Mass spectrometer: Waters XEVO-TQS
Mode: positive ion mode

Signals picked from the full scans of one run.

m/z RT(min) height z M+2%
361.386 15.26 1.7e7 - -
360.746 15.26 1.7e7 - -
360.810 15.26 1.7e7 - -
361.514 15.26 1.6e7 - -
360.874 15.26 1.5e7 - -
361.578 15.26 1.3e7 - -
359.722 15.26 1.3e7 - -
361.642 15.26 1.2e7 - -
117.985 15.26 1.1e7 - -
118.049 15.26 1.0e7 - -
118.177 15.26 1.0e7 - -
118.305 15.26 9.7e6 - -
179.126 15.26 8.6e6 - -
361.706 15.26 8.0e6 - -
117.665 15.26 5.0e6 - -
118.113 15.31 1.0e7 - -
117.921 15.31 9.5e6 - -
179.062 15.31 9.3e6 - -
118.241 15.31 9.1e6 - -
178.934 15.31 8.8e6 - -
178.742 15.31 8.6e6 - -
117.857 15.31 8.3e6 - -
178.678 15.31 6.3e6 - -
178.614 15.31 6.2e6 - -
269.842 15.31 5.5e6 - -
721.511 15.38 9.5e6 - -
721.127 15.38 9.4e6 - -
720.999 15.38 9.2e6 - -
721.383 15.38 8.7e6 - -
178.870 15.38 8.6e6 - -
178.998 15.38 8.6e6 - -
721.191 15.38 8.2e6 - -
721.447 15.38 8.2e6 - -
721.063 15.38 7.2e6 - -
117.729 15.38 7.1e6 - -
118.369 15.38 6.2e6 - -
179.318 15.38 6.1e6 - -
721.575 15.38 5.1e6 - -
179.190 15.44 1.0e7 - -
178.806 15.44 9.3e6 - -
179.254 15.44 8.4e6 - -
269.970 15.44 5.8e6 - -
267.922 15.54 6.9e6 - -
268.050 15.59 5.8e6 - -
268.242 15.59 5.6e6 - -
269.906 15.59 5.5e6 - -
270.034 15.75 6.2e6 - -
270.226 15.75 5.9e6 - -
270.098 15.75 5.8e6 - -
267.986 15.80 7.1e6 - -
268.114 15.80 6.5e6 - -
267.858 15.80 6.4e6 - -
267.666 15.80 6.3e6 - -
267.602 15.80 5.9e6 - -
267.730 15.80 5.6e6 - -
269.778 15.86 5.6e6 - -
267.538 15.91 5.1e6 - -
270.162 16.02 5.3e6 - -
268.178 16.12 6.4e6 - -
358.825 16.12 5.1e6 - -
267.794 16.17 6.7e6 - -
358.953 16.33 5.1e6 - -
810.352 16.38 5.2e6 - -
810.416 16.44 6.1e6 - -
336.804 16.49 6.0e6 - -
336.996 16.49 5.7e6 - -
824.433 16.49 5.6e6 - -
824.625 16.49 5.6e6 - -
337.060 16.49 5.5e6 - -
336.740 16.49 5.3e6 - -
824.561 16.49 5.0e6 - -
337.252 16.54 5.9e6 - -
337.188 16.60 6.6e6 - -
158.063 16.65 5.5e6 - -
158.127 16.70 6.0e6 - -
144.491 16.81 5.0e6 - -
180.663 16.86 5.3e6 - -
157.871 16.91 5.4e6 - -
364.203 17.54 5.0e6 - -
280.213 17.81 5.5e6 - -
346.278 18.12 7.5e6 - -
278.805 18.18 7.7e6 - -
195.132 18.18 5.0e6 - -
150.125 18.23 8.1e6 - -
346.406 18.34 5.3e6 - -
279.189 18.39 9.0e6 - -
207.103 18.44 5.7e6 - -
124.259 18.49 1.7e7 - -
131.878 18.49 9.7e6 - -
132.326 18.49 9.1e6 - -
149.932 18.49 8.3e6 - -
149.996 18.55 9.6e6 - -
150.317 18.55 7.3e6 - -
135.847 18.60 9.7e7 - -
136.808 18.60 1.2e7 - -
150.189 18.60 8.7e6 - -
279.317 18.60 7.2e6 - -
98.138 18.60 5.2e6 - -
135.975 18.65 1.1e8 - -
131.942 18.65 1.0e7 - -
